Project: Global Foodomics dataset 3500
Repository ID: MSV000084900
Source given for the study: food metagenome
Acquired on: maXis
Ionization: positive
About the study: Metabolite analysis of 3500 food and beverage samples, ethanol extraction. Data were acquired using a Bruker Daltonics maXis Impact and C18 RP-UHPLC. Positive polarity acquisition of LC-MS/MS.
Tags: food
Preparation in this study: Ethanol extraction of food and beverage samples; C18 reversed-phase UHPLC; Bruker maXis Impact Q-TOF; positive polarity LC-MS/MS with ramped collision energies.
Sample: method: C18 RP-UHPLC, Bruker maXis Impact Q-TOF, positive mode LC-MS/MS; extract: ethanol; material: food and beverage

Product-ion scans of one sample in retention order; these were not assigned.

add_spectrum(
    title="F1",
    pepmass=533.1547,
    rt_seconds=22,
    ions=[(85.0270, 510), (127.0396, 2048), (145.0482, 942), (149.0295, 426), (155.0303, 1147), (164.0333, 362), (170.0327, 420), (182.0363, 1808), (191.0393, 6143), (200.0435, 10000), (201.0033, 465), (201.0469, 606), (209.0485, 3801), (219.0182, 1638), (249.0273, 862), (261.0300, 1196), (272.0657, 3555), (277.0006, 840), (279.0385, 2266), (281.0699, 9404), (282.0696, 609), (291.0406, 712), (297.0488, 555), (321.0494, 1451), (362.0977, 3433), (381.0699, 420), (399.0782, 1141), (441.0910, 1317)]
)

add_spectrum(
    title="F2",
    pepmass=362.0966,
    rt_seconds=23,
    ions=[(69.0323, 687), (85.0285, 2157), (97.0276, 1669), (98.9763, 584), (99.0435, 833), (101.0239, 921), (127.0376, 6479), (140.0228, 563), (145.0469, 2783), (155.0302, 691), (158.9942, 1300), (161.0271, 762), (163.0617, 801), (170.9947, 815), (177.0056, 882), (185.0426, 1924), (189.0082, 964), (191.0365, 2118), (195.0164, 776), (200.0431, 942), (201.0069, 868), (203.0524, 10000), (209.0476, 779), (219.0180, 1995), (237.0272, 719), (261.0268, 1559), (279.0396, 1421), (321.0517, 535)]
)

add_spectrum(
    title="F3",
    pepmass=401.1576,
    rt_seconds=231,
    ions=[(119.0512, 177), (137.0587, 186), (159.0421, 270), (189.0490, 297), (204.0743, 2292), (205.0800, 316), (401.1573, 10000)]
)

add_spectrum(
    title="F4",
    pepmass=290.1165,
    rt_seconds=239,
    ions=[(98.9760, 280), (110.9704, 389), (115.0527, 268), (128.9865, 257), (135.0417, 439), (140.9819, 280), (189.0071, 371), (195.0199, 321), (219.0180, 321), (275.0946, 1392), (276.0970, 378), (290.1166, 10000)]
)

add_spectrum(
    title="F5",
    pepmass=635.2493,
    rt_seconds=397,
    ions=[(228.9764, 345), (286.9861, 316), (455.1884, 1643), (456.1928, 323), (473.1974, 10000), (474.2018, 2578), (475.2010, 356), (635.2502, 805)]
)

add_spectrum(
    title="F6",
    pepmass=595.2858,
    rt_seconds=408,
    ions=[(104.1087, 878), (176.9913, 1534), (203.0524, 1095), (265.0081, 4165), (283.0171, 6768), (284.0184, 793), (313.2749, 6348), (314.2733, 1357), (357.0557, 1370), (415.2219, 3684), (416.2251, 1021), (433.2351, 2739), (434.2352, 570), (483.2494, 434), (558.2873, 764), (577.2810, 833), (595.2872, 10000)]
)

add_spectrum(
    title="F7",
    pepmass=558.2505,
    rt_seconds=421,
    ions=[(154.9397, 200), (172.9533, 283), (210.9684, 319), (228.9795, 656), (239.9978, 388), (258.0024, 698), (337.2022, 331), (455.1883, 1858), (455.6896, 483), (456.1940, 342), (473.1978, 10000), (474.2024, 2698), (475.1986, 793), (496.2135, 202), (558.2478, 748)]
)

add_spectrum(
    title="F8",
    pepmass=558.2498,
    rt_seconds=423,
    ions=[(221.9870, 432), (228.9755, 494), (239.9961, 579), (258.0057, 765), (337.2068, 623), (455.1873, 1317), (473.1974, 10000), (474.1997, 2715), (475.1978, 418), (477.1916, 414), (558.2531, 992)]
)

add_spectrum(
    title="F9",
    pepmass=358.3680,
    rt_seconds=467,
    ions=[(106.0863, 513), (340.3576, 1333), (341.3601, 1154), (358.3687, 10000)]
)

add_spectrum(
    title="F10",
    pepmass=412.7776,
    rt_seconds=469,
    ions=[(86.0945, 413), (124.9958, 664), (163.0158, 1143), (184.0726, 704), (319.1927, 1299), (337.2060, 10000), (338.2085, 1541), (339.2191, 1082), (341.2358, 644), (355.2136, 1565), (357.2300, 549), (359.2424, 1112)]
)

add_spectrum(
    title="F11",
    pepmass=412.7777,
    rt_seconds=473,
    ions=[(86.0964, 1072), (125.0000, 668), (163.0161, 1676), (184.0708, 554), (190.9627, 377), (228.9744, 354), (319.1940, 1761), (337.2042, 10000), (338.2089, 1376), (339.2212, 1349), (341.2334, 867), (355.2144, 1689), (356.2200, 518), (359.2475, 1339)]
)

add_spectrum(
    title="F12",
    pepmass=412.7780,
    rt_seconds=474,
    ions=[(86.0952, 663), (124.9971, 548), (163.0112, 1232), (181.0288, 468), (184.0721, 784), (319.1931, 1151), (320.1958, 503), (337.2032, 10000), (338.2107, 1805), (339.2220, 1362), (340.2220, 432), (341.2394, 598), (355.2145, 1891), (359.2490, 1036), (365.2435, 387)]
)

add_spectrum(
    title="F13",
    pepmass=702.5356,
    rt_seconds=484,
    ions=[(89.0594, 4016), (133.0853, 10000), (177.1118, 4165), (184.0737, 3071), (309.1877, 898), (340.2984, 989), (349.2452, 875), (503.3008, 3130), (504.3120, 1692), (602.5292, 1220), (603.5302, 3635), (604.5473, 1508), (702.5333, 1957)]
)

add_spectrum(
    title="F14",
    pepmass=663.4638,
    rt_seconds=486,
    ions=[(184.0701, 461), (291.2337, 283), (622.0319, 927), (663.4642, 10000)]
)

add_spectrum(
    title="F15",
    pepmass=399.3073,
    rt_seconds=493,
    ions=[(175.0138, 2888), (231.0784, 1327), (311.2998, 591), (331.2205, 617), (339.2198, 2128), (340.2189, 591), (357.2328, 906), (399.3075, 10000)]
)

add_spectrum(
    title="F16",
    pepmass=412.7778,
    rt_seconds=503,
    ions=[(86.0964, 1486), (95.0846, 452), (125.0008, 1293), (163.0144, 1963), (172.9567, 492), (181.0161, 428), (184.0741, 745), (216.9818, 452), (319.1934, 2426), (320.1913, 517), (337.2037, 10000), (338.2094, 1372), (339.2266, 1019), (341.2043, 417), (341.2366, 666), (355.2141, 1963), (356.2218, 651), (357.2286, 417), (359.2470, 1799), (360.2480, 393)]
)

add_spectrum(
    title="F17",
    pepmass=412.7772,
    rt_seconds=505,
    ions=[(86.0962, 735), (154.9412, 383), (163.0133, 884), (184.0719, 455), (198.9699, 361), (224.1007, 361), (250.1139, 370), (319.1934, 1312), (320.2003, 469), (337.2054, 10000), (338.2087, 1799), (339.2211, 1353), (340.2295, 559), (341.2380, 672), (355.2130, 1501), (357.2260, 536), (359.2487, 1086)]
)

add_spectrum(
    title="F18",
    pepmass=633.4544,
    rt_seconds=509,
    ions=[(184.0727, 1118), (633.4529, 10000)]
)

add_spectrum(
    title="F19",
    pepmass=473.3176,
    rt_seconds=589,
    ions=[(147.1145, 210), (249.0661, 2157), (250.0676, 301), (305.1302, 4602), (306.1315, 965), (361.1931, 10000), (362.1968, 2213), (363.1985, 360), (417.2563, 1471), (418.2573, 532), (473.3234, 235)]
)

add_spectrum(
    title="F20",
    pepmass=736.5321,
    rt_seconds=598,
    ions=[(117.0884, 131), (184.0724, 1853), (186.0788, 75), (306.2791, 67), (574.4670, 72), (592.5382, 99), (734.5764, 168), (736.5319, 10000)]
)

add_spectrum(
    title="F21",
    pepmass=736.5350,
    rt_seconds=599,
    ions=[(175.1366, 105), (184.0725, 2512), (185.0779, 208), (306.2790, 161), (592.5392, 170), (593.5449, 102), (599.5005, 150), (736.5348, 10000)]
)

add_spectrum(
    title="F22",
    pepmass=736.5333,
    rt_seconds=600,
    ions=[(184.0728, 852), (592.5415, 79), (734.5741, 68), (736.5343, 10000)]
)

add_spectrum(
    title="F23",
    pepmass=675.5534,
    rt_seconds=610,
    ions=[(83.0837, 462), (397.3336, 587), (419.3120, 724), (565.5240, 702), (566.5253, 525), (575.5037, 924), (577.5208, 2322), (578.5250, 1683), (587.5077, 462), (673.4249, 439), (673.4960, 2036), (675.5517, 10000)]
)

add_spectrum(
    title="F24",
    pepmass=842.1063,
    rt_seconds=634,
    ions=[(117.0837, 582), (157.1019, 820), (175.1327, 883), (184.0722, 10000), (185.0756, 801), (186.0773, 945), (215.1438, 601), (313.1958, 500), (389.2493, 707), (447.2946, 1696), (505.3362, 851), (563.3663, 770), (577.5139, 745), (603.5276, 475), (621.4222, 876), (675.5505, 3435), (676.5566, 876), (679.4722, 594), (701.5672, 745), (737.5055, 1020), (838.5288, 845), (838.6426, 1315), (839.5627, 475), (839.6177, 707)]
)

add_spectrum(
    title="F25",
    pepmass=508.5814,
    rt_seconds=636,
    ions=[(282.3140, 320), (492.5500, 339), (493.5528, 312), (506.5516, 296), (508.5826, 10000)]
)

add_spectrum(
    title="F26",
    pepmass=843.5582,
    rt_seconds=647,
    ions=[(87.0450, 424), (157.1193, 264), (184.0656, 372), (200.1215, 463), (203.1302, 313), (417.2488, 407), (475.2888, 880), (533.3238, 394), (591.3759, 336), (649.4125, 861), (675.5632, 411), (676.5521, 365), (707.4583, 329), (765.4979, 271), (821.0555, 284), (823.5294, 437), (840.6847, 251), (841.0754, 421), (841.5710, 349), (843.5527, 10000)]
)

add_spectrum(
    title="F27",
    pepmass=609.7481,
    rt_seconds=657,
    ions=[(236.2358, 1076), (282.3201, 535), (609.7461, 10000)]
)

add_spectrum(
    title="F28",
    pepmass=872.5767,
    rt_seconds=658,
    ions=[(115.0746, 313), (157.1201, 286), (197.1134, 408), (261.1650, 269), (417.2496, 459), (533.3336, 401), (591.3655, 473), (650.4172, 309), (701.5681, 956), (702.5736, 418), (703.5783, 646), (704.6067, 333), (707.4610, 663), (850.0729, 449), (870.0891, 446), (870.5922, 299), (872.5755, 10000)]
)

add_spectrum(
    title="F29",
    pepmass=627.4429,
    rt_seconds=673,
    ions=[(380.2460, 5044), (389.2537, 4912), (447.2957, 5444), (467.3054, 5620), (624.0287, 10000), (624.4016, 3452), (625.3994, 4690)]
)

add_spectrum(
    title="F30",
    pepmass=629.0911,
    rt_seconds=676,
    ions=[(261.1317, 483), (351.2238, 531), (505.3335, 543), (621.4191, 700), (629.0905, 10000)]
)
